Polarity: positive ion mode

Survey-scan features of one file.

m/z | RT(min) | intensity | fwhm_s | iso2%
130.968 | 11.08 | 3.4e1 | 33 | -
140.996 | 11.09 | 1.6e1 | 10 | -
139.990 | 11.09 | 3.7e1 | 28 | -
114.975 | 11.09 | 8.1e0 | 4 | -
117.964 | 11.10 | 1.1e1 | 6 | -
101.072 | 11.11 | 1.0e1 | 5 | -
111.522 | 11.13 | 2.3e1 | 5 | -
241.884 | 11.13 | 1.9e1 | 10 | -
128.952 | 11.14 | 2.9e1 | 40 | -
141.961 | 11.15 | 4.2e1 | 5 | -
159.969 | 11.15 | 1.1e1 | 4 | -
522.335 | 11.18 | 2.2e1 | 7 | -
337.270 | 11.18 | 1.4e1 | 5 | -
115.965 | 11.19 | 2.7e1 | 12 | -
182.977 | 11.20 | 1.4e1 | 5 | -
101.075 | 11.20 | 9.1e0 | 3 | -
158.007 | 11.20 | 1.4e1 | 5 | -
142.991 | 11.20 | 1.2e1 | 4 | -
154.990 | 11.21 | 1.5e1 | 10 | -
633.195 | 11.23 | 2.4e1 | 5 | -
140.994 | 11.23 | 1.8e1 | 6 | -
542.324 | 11.24 | 1.2e1 | 4 | -
186.964 | 11.25 | 3.9e1 | 6 | -
561.264 | 11.25 | 1.5e1 | 7 | -
117.961 | 11.25 | 1.1e1 | 9 | -
333.242 | 11.26 | 3.6e1 | 5 | -
537.305 | 11.27 | 2.5e1 | 14 | -
635.209 | 11.27 | 2.1e1 | 11 | -
601.264 | 11.28 | 1.6e1 | 5 | -
523.278 | 11.28 | 1.1e1 | 4 | -
100.011 | 11.31 | 1.1e1 | 3 | -
634.206 | 11.31 | 9.1e0 | 4 | -
482.331 | 11.31 | 9.1e0 | 5 | -
258.887 | 11.32 | 8.5e0 | 5 | -
111.983 | 11.33 | 1.5e1 | 7 | -
112.516 | 11.34 | 2.1e1 | 5 | -
115.966 | 11.35 | 2.7e1 | 43 | -
287.618 | 11.36 | 8.1e0 | 2 | -
186.963 | 11.37 | 3.2e1 | 12 | -
143.960 | 11.37 | 2.2e1 | 6 | -
145.965 | 11.38 | 1.1e1 | 2 | -
241.888 | 11.40 | 1.4e1 | 3 | -
336.269 | 11.41 | 1.4e1 | 3 | -
543.330 | 11.41 | 9.8e0 | 5 | -
141.961 | 11.42 | 5.0e1 | 16 | -
487.248 | 11.42 | 3.4e1 | 13 | -
184.989 | 11.42 | 2.2e1 | 7 | -
140.997 | 11.42 | 2.0e1 | 3 | -
112.518 | 11.42 | 1.7e1 | 13 | -
287.628 | 11.42 | 1.1e1 | 8 | -
487.238 | 11.42 | 3.6e1 | 10 | -
130.968 | 11.42 | 3.0e1 | 19 | -
145.929 | 11.42 | 8.6e0 | 8 | -
111.985 | 11.44 | 1.6e1 | 4 | -
529.250 | 11.44 | 1.4e1 | 8 | -
140.995 | 11.48 | 1.8e1 | 6 | -
158.001 | 11.49 | 1.1e1 | 5 | -
261.223 | 11.50 | 2.1e1 | 6 | -
130.009 | 11.50 | 8.1e0 | 3 | -
537.301 | 11.51 | 5.1e1 | 5 | -
182.985 | 11.51 | 1.5e1 | 5 | -
182.962 | 11.51 | 1.2e1 | 9 | -
112.961 | 11.51 | 9.1e0 | 3 | -
479.296 | 11.52 | 3.5e1 | 8 | -
113.015 | 11.53 | 1.9e1 | 25 | -
101.070 | 11.53 | 1.0e1 | 6 | -
633.198 | 11.53 | 8.1e0 | 5 | -
580.282 | 11.53 | 1.3e1 | 5 | -
125.964 | 11.53 | 1.0e1 | 12 | -
140.992 | 11.54 | 1.8e1 | 4 | -
507.264 | 11.55 | 1.5e1 | 5 | -
184.986 | 11.56 | 2.8e1 | 6 | -
241.887 | 11.56 | 2.2e1 | 4 | -
111.520 | 11.57 | 2.6e1 | 13 | -
165.991 | 11.57 | 1.3e1 | 6 | -
243.884 | 11.57 | 1.0e1 | 5 | -
140.958 | 11.58 | 1.0e1 | 5 | -
144.986 | 11.58 | 9.1e0 | 6 | -
479.290 | 11.59 | 4.1e1 | 4 | -
261.228 | 11.59 | 1.4e1 | 5 | -
353.275 | 11.60 | 4.2e1 | 4 | -
145.962 | 11.60 | 1.2e1 | 6 | -
527.232 | 11.60 | 1.1e1 | 3 | -
353.269 | 11.61 | 4.6e1 | 9 | -
336.262 | 11.61 | 1.8e1 | 8 | -
142.993 | 11.61 | 8.1e0 | 5 | -
579.278 | 11.62 | 3.6e1 | 9 | -
112.958 | 11.63 | 1.1e1 | 3 | -
114.972 | 11.63 | 8.7e0 | 10 | -
412.211 | 11.63 | 8.2e0 | 3 | -
111.986 | 11.64 | 1.3e1 | 7 | -
580.295 | 11.64 | 1.2e1 | 8 | -
158.005 | 11.64 | 1.1e1 | 9 | -
143.962 | 11.64 | 2.9e1 | 8 | -
597.304 | 11.65 | 1.2e1 | 7 | -
102.129 | 11.66 | 9.1e0 | 4 | -
139.020 | 11.66 | 8.1e0 | 4 | -
139.991 | 11.69 | 4.4e1 | 5 | -
117.960 | 11.69 | 1.1e1 | 16 | -
149.028 | 11.69 | 9.1e0 | 3 | -
184.988 | 11.70 | 3.2e1 | 8 | -
354.271 | 11.70 | 1.6e1 | 5 | -
279.237 | 11.71 | 4.5e1 | 4 | -
111.981 | 11.71 | 1.4e1 | 4 | -
186.960 | 11.72 | 3.6e1 | 4 | -
522.275 | 11.73 | 2.2e1 | 9 | -
145.956 | 11.73 | 1.5e1 | 4 | -
280.229 | 11.74 | 1.0e1 | 4 | -
532.342 | 11.74 | 9.1e0 | 2 | -
142.990 | 11.75 | 9.1e0 | 4 | -
130.969 | 11.75 | 2.1e1 | 14 | -
137.969 | 11.76 | 1.1e1 | 2 | -
101.074 | 11.80 | 1.7e1 | 4 | -
145.951 | 11.81 | 1.4e1 | 5 | -
496.338 | 11.82 | 1.7e1 | 2 | -
165.987 | 11.83 | 1.6e1 | 6 | -
489.255 | 11.84 | 1.9e1 | 3 | -
258.884 | 11.84 | 9.1e0 | 3 | -
280.238 | 11.85 | 8.1e0 | 3 | -
141.985 | 11.86 | 2.5e1 | 3 | -
507.280 | 11.86 | 9.1e0 | 4 | -
128.950 | 11.89 | 2.3e1 | 6 | -
529.252 | 11.89 | 1.2e1 | 7 | -
139.992 | 11.90 | 3.9e1 | 8 | -
125.970 | 11.90 | 1.0e1 | 5 | -
489.267 | 11.91 | 2.0e1 | 6 | -
496.341 | 11.91 | 1.5e1 | 3 | -
243.883 | 11.92 | 1.2e1 | 6 | -
158.007 | 11.93 | 1.5e1 | 5 | -
433.231 | 11.93 | 9.1e0 | 6 | -
171.995 | 11.95 | 9.1e0 | 2 | -
143.961 | 11.96 | 2.8e1 | 17 | -
100.011 | 11.97 | 1.5e1 | 10 | -
139.029 | 11.97 | 9.1e0 | 4 | -
357.267 | 11.98 | 2.8e1 | 8 | -
357.255 | 11.99 | 1.9e1 | 4 | -
284.910 | 12.00 | 8.1e0 | 3 | -
401.288 | 12.01 | 2.5e1 | 5 | -
335.262 | 12.02 | 3.2e1 | 14 | -
128.954 | 12.02 | 3.2e1 | 14 | -
113.016 | 12.02 | 1.9e1 | 4 | -
159.969 | 12.02 | 9.1e0 | 6 | -
117.960 | 12.03 | 9.2e0 | 4 | -
115.964 | 12.04 | 2.7e1 | 11 | -
101.504 | 12.07 | 8.6e0 | 5 | -
366.315 | 12.08 | 1.0e1 | 5 | -
454.291 | 12.08 | 3.0e1 | 12 | -
433.234 | 12.08 | 1.3e1 | 6 | -
140.999 | 12.09 | 2.5e1 | 4 | -
401.282 | 12.09 | 2.0e1 | 4 | -
597.308 | 12.10 | 8.1e0 | 9 | -
117.964 | 12.11 | 1.1e1 | 9 | -
357.256 | 12.13 | 2.1e1 | 6 | -
137.966 | 12.13 | 1.4e1 | 8 | -
130.964 | 12.15 | 1.5e1 | 7 | -
165.985 | 12.15 | 1.3e1 | 4 | -
522.350 | 12.16 | 3.3e1 | 4 | -
335.261 | 12.16 | 1.9e1 | 5 | -
223.992 | 12.16 | 1.3e1 | 7 | -
100.011 | 12.16 | 1.2e1 | 3 | -
158.010 | 12.16 | 1.1e1 | 5 | -
141.967 | 12.17 | 5.0e1 | 6 | -
143.962 | 12.17 | 3.5e1 | 17 | -
115.967 | 12.17 | 2.6e1 | 6 | -
243.890 | 12.17 | 1.2e1 | 9 | -
154.986 | 12.18 | 1.7e1 | 10 | -
145.959 | 12.18 | 1.4e1 | 4 | -
112.516 | 12.19 | 2.7e1 | 35 | -
138.980 | 12.19 | 8.1e0 | 4 | -
113.964 | 12.19 | 4.3e1 | 42 | -
184.987 | 12.20 | 3.2e1 | 23 | -
128.951 | 12.20 | 2.1e1 | 4 | -
522.357 | 12.21 | 4.5e1 | 13 | -
313.901 | 12.21 | 8.1e0 | 4 | -
110.018 | 12.22 | 3.6e1 | 82 | -
144.987 | 12.22 | 1.2e1 | 4 | -
497.337 | 12.24 | 2.6e1 | 4 | -
139.025 | 12.24 | 8.1e0 | 3 | -
139.991 | 12.28 | 4.7e1 | 3 | -
141.988 | 12.28 | 2.3e1 | 6 | -
100.011 | 12.29 | 1.8e1 | 9 | -
241.886 | 12.29 | 1.7e1 | 9 | -
130.965 | 12.29 | 1.6e1 | 5 | -
158.963 | 12.30 | 4.4e1 | 15 | -
115.964 | 12.30 | 2.8e1 | 7 | -
125.970 | 12.32 | 1.4e1 | 3 | -
141.958 | 12.34 | 3.3e1 | 7 | -
142.994 | 12.34 | 1.4e1 | 5 | -
138.978 | 12.34 | 9.1e0 | 3 | -
141.963 | 12.35 | 4.0e1 | 4 | -
243.884 | 12.35 | 1.8e1 | 3 | -
112.518 | 12.36 | 3.0e1 | 7 | -
335.254 | 12.36 | 1.1e1 | 2 | -
100.015 | 12.36 | 1.1e1 | 4 | -
145.958 | 12.37 | 1.8e1 | 5 | -
182.967 | 12.39 | 2.7e1 | 5 | -
128.955 | 12.39 | 2.0e1 | 12 | -
165.986 | 12.39 | 1.5e1 | 14 | -
186.960 | 12.41 | 2.9e1 | 5 | -
117.967 | 12.41 | 1.0e1 | 5 | -
130.966 | 12.42 | 1.2e1 | 6 | -
245.868 | 12.42 | 9.7e0 | 7 | -
243.889 | 12.43 | 1.8e1 | 7 | -
335.258 | 12.44 | 1.1e1 | 4 | -
111.980 | 12.45 | 1.0e1 | 4 | -
143.965 | 12.48 | 4.1e1 | 5 | -
141.960 | 12.48 | 3.5e1 | 4 | -
223.985 | 12.51 | 1.3e1 | 8 | -
130.970 | 12.52 | 1.4e1 | 13 | -
182.968 | 12.52 | 2.2e1 | 4 | -
117.964 | 12.52 | 1.8e1 | 9 | -
243.890 | 12.54 | 2.1e1 | 7 | -
142.992 | 12.54 | 1.6e1 | 7 | -
158.964 | 12.56 | 4.9e1 | 10 | -
140.996 | 12.56 | 3.2e1 | 17 | -
186.990 | 12.56 | 1.2e1 | 6 | -
143.959 | 12.57 | 3.2e1 | 5 | -
100.012 | 12.57 | 1.7e1 | 7 | -
112.959 | 12.57 | 9.1e0 | 8 | -
143.962 | 12.57 | 3.3e1 | 4 | -
149.027 | 12.57 | 2.6e1 | 4 | -
153.957 | 12.58 | 9.6e0 | 5 | -
138.977 | 12.59 | 1.2e1 | 5 | -
101.504 | 12.59 | 9.1e0 | 7 | -
149.023 | 12.60 | 2.4e1 | 9 | -
128.951 | 12.60 | 2.3e1 | 4 | -
141.987 | 12.62 | 2.9e1 | 5 | -
284.912 | 12.62 | 9.1e0 | 2 | -
243.885 | 12.63 | 2.1e1 | 5 | -
117.961 | 12.63 | 1.3e1 | 5 | -
130.966 | 12.63 | 1.2e1 | 7 | -
137.969 | 12.65 | 1.4e1 | 7 | -
165.985 | 12.67 | 1.8e1 | 6 | -
101.069 | 12.67 | 1.3e1 | 6 | -
158.004 | 12.68 | 1.1e1 | 5 | -
184.984 | 12.69 | 3.4e1 | 6 | -
142.995 | 12.69 | 1.7e1 | 8 | -
100.013 | 12.69 | 1.3e1 | 9 | -
149.024 | 12.71 | 2.4e1 | 4 | -
145.956 | 12.73 | 1.8e1 | 4 | -
115.966 | 12.74 | 3.6e1 | 34 | -
101.009 | 12.74 | 1.0e1 | 18 | -
140.992 | 12.74 | 4.0e1 | 6 | -
110.019 | 12.74 | 3.3e1 | 13 | -
154.992 | 12.74 | 1.4e1 | 4 | -
153.974 | 12.74 | 1.2e1 | 6 | -
241.882 | 12.76 | 2.1e1 | 4 | -
429.327 | 12.76 | 1.1e1 | 3 | -
114.017 | 12.76 | 9.1e0 | 5 | -
223.990 | 12.77 | 1.4e1 | 12 | -
243.887 | 12.78 | 2.5e1 | 12 | -
145.950 | 12.78 | 1.5e1 | 4 | -
101.070 | 12.78 | 1.4e1 | 16 | -
146.980 | 12.78 | 8.1e0 | 2 | -
128.953 | 12.79 | 2.0e1 | 10 | -
125.964 | 12.80 | 9.1e0 | 6 | -
110.017 | 12.81 | 2.6e1 | 4 | -
153.961 | 12.82 | 8.5e0 | 6 | -
186.970 | 12.83 | 3.4e1 | 5 | -
165.991 | 12.83 | 1.8e1 | 11 | -
184.987 | 12.84 | 4.5e1 | 40 | -
531.274 | 12.84 | 1.4e1 | 7 | -
137.966 | 12.84 | 1.4e1 | 8 | -
313.901 | 12.84 | 9.1e0 | 5 | -
114.015 | 12.84 | 8.1e0 | 9 | -
139.026 | 12.84 | 8.1e0 | 5 | -
138.977 | 12.84 | 1.2e1 | 8 | -
241.884 | 12.86 | 2.2e1 | 4 | -
114.015 | 12.87 | 8.1e0 | 9 | -
158.962 | 12.88 | 4.1e1 | 19 | -
110.020 | 12.88 | 3.0e1 | 5 | -
142.992 | 12.88 | 1.3e1 | 7 | -
140.961 | 12.88 | 9.6e0 | 5 | -
182.967 | 12.89 | 2.6e1 | 5 | -
154.983 | 12.89 | 2.1e1 | 3 | -
124.965 | 12.89 | 1.1e1 | 6 | -
165.986 | 12.90 | 1.7e1 | 4 | -
337.274 | 12.90 | 4.3e1 | 5 | -
141.960 | 12.90 | 3.2e1 | 4 | -
113.015 | 12.91 | 3.1e1 | 29 | -
113.965 | 12.91 | 2.8e1 | 15 | -
100.014 | 12.91 | 1.5e1 | 5 | -
167.985 | 12.91 | 8.7e0 | 2 | -
145.958 | 12.92 | 2.2e1 | 7 | -
186.976 | 12.93 | 2.9e1 | 2 | -
241.890 | 12.93 | 1.6e1 | 4 | -
284.913 | 12.94 | 1.3e1 | 5 | -
130.970 | 12.94 | 1.0e1 | 8 | -
137.967 | 12.95 | 1.8e1 | 8 | -
115.968 | 12.96 | 3.1e1 | 8 | -
337.272 | 12.97 | 3.9e1 | 8 | -
531.264 | 12.97 | 1.1e1 | 3 | -
144.985 | 12.97 | 1.1e1 | 6 | -
125.969 | 12.97 | 9.1e0 | 8 | -
143.961 | 12.98 | 4.1e1 | 22 | -
182.963 | 12.98 | 2.9e1 | 11 | -
145.953 | 12.98 | 1.6e1 | 4 | -
158.965 | 12.99 | 3.4e1 | 8 | -
156.991 | 12.99 | 1.2e1 | 15 | -
140.998 | 13.00 | 2.9e1 | 15 | -
117.958 | 13.01 | 1.3e1 | 7 | -
144.990 | 13.01 | 8.1e0 | 5 | -
243.885 | 13.02 | 2.6e1 | 9 | -
128.955 | 13.04 | 1.6e1 | 7 | -
149.022 | 13.04 | 8.3e0 | 6 | -
241.879 | 13.06 | 1.7e1 | 3 | -
165.991 | 13.06 | 1.8e1 | 7 | -
338.268 | 13.07 | 1.3e1 | 5 | -
142.991 | 13.08 | 2.1e1 | 9 | -
112.517 | 13.09 | 3.1e1 | 27 | -
186.979 | 13.11 | 3.6e1 | 7 | -
140.994 | 13.11 | 3.1e1 | 7 | -
337.274 | 13.11 | 2.8e1 | 5 | -
101.071 | 13.11 | 1.1e1 | 2 | -
112.961 | 13.11 | 1.0e1 | 4 | -
145.956 | 13.12 | 1.9e1 | 2 | -
110.018 | 13.12 | 2.5e1 | 15 | -
154.965 | 13.12 | 1.3e1 | 5 | -
143.960 | 13.13 | 4.6e1 | 17 | -
113.965 | 13.13 | 3.2e1 | 8 | -
224.988 | 13.14 | 9.1e0 | 7 | -
101.069 | 13.15 | 1.6e1 | 4 | -
101.507 | 13.15 | 1.2e1 | 12 | -
223.989 | 13.16 | 1.7e1 | 10 | -
184.985 | 13.17 | 4.6e1 | 7 | -
141.961 | 13.18 | 3.0e1 | 8 | -
145.956 | 13.19 | 2.1e1 | 8 | -
241.885 | 13.22 | 2.2e1 | 7 | -
137.964 | 13.22 | 1.0e1 | 4 | -
417.235 | 13.22 | 9.1e0 | 2 | -
182.967 | 13.23 | 3.2e1 | 4 | -
178.989 | 13.23 | 1.2e1 | 4 | -
114.014 | 13.23 | 8.6e0 | 7 | -
250.862 | 13.23 | 8.1e0 | 3 | -
112.516 | 13.24 | 3.1e1 | 5 | -
128.950 | 13.24 | 1.4e1 | 4 | -
366.367 | 13.25 | 1.3e1 | 4 | -
313.901 | 13.25 | 1.3e1 | 5 | -
243.887 | 13.27 | 3.0e1 | 8 | -
138.979 | 13.27 | 1.3e1 | 3 | -
139.026 | 13.28 | 9.5e0 | 6 | -
101.008 | 13.28 | 8.1e0 | 4 | -
165.987 | 13.28 | 1.8e1 | 7 | -
284.912 | 13.29 | 1.3e1 | 4 | -
113.964 | 13.31 | 2.9e1 | 19 | -
125.971 | 13.31 | 1.2e1 | 5 | -
417.242 | 13.31 | 9.1e0 | 6 | -
158.960 | 13.32 | 2.3e1 | 8 | -
241.890 | 13.32 | 2.0e1 | 5 | -
366.368 | 13.32 | 1.3e1 | 6 | -
101.072 | 13.34 | 1.5e1 | 8 | -
337.275 | 13.34 | 2.5e1 | 3 | -
457.228 | 13.34 | 1.4e1 | 5 | -
186.982 | 13.35 | 3.4e1 | 10 | -
117.962 | 13.38 | 1.6e1 | 14 | -
182.964 | 13.39 | 2.5e1 | 7 | -
241.884 | 13.41 | 2.2e1 | 11 | -
256.917 | 13.41 | 1.3e1 | 3 | -
100.012 | 13.42 | 1.8e1 | 20 | -
156.990 | 13.42 | 1.6e1 | 3 | -
182.970 | 13.44 | 3.2e1 | 3 | -
112.516 | 13.44 | 3.0e1 | 4 | -
110.018 | 13.44 | 2.6e1 | 21 | -
101.007 | 13.45 | 9.1e0 | 8 | -
417.244 | 13.45 | 1.4e1 | 7 | -
137.965 | 13.47 | 1.3e1 | 9 | -
145.955 | 13.48 | 2.6e1 | 16 | -
101.071 | 13.48 | 2.2e1 | 3 | -
302.976 | 13.48 | 1.1e1 | 3 | -
505.257 | 13.49 | 2.7e1 | 5 | -
291.890 | 13.50 | 9.1e0 | 5 | -
491.276 | 13.50 | 9.1e0 | 5 | -
505.249 | 13.52 | 4.2e1 | 4 | -
141.957 | 13.52 | 2.8e1 | 7 | -
137.967 | 13.52 | 1.2e1 | 4 | -
541.175 | 13.53 | 1.6e1 | 5 | -
154.966 | 13.53 | 9.8e0 | 4 | -
312.267 | 13.54 | 2.4e1 | 6 | -
290.606 | 13.54 | 1.3e1 | 9 | -
639.123 | 13.54 | 1.1e1 | 10 | -
505.260 | 13.56 | 4.6e1 | 3 | -
483.274 | 13.56 | 1.3e1 | 5 | -
473.252 | 13.56 | 8.8e0 | 6 | -
465.261 | 13.56 | 4.5e1 | 7 | -
113.015 | 13.56 | 3.5e1 | 41 | -
165.990 | 13.56 | 1.9e1 | 10 | -
270.094 | 13.56 | 1.7e1 | 6 | -
539.188 | 13.57 | 2.6e1 | 5 | -
186.977 | 13.59 | 3.3e1 | 4 | -
448.255 | 13.59 | 1.1e1 | 7 | -
158.964 | 13.60 | 2.5e1 | 14 | -
101.507 | 13.60 | 1.2e1 | 5 | -
140.996 | 13.61 | 4.1e1 | 29 | -
101.010 | 13.61 | 1.1e1 | 22 | -
182.967 | 13.62 | 3.4e1 | 13 | -
312.259 | 13.63 | 3.3e1 | 5 | -
117.960 | 13.64 | 1.1e1 | 4 | -
505.251 | 13.65 | 4.5e1 | 18 | -
284.912 | 13.65 | 2.0e1 | 9 | -
540.204 | 13.66 | 1.1e1 | 6 | -
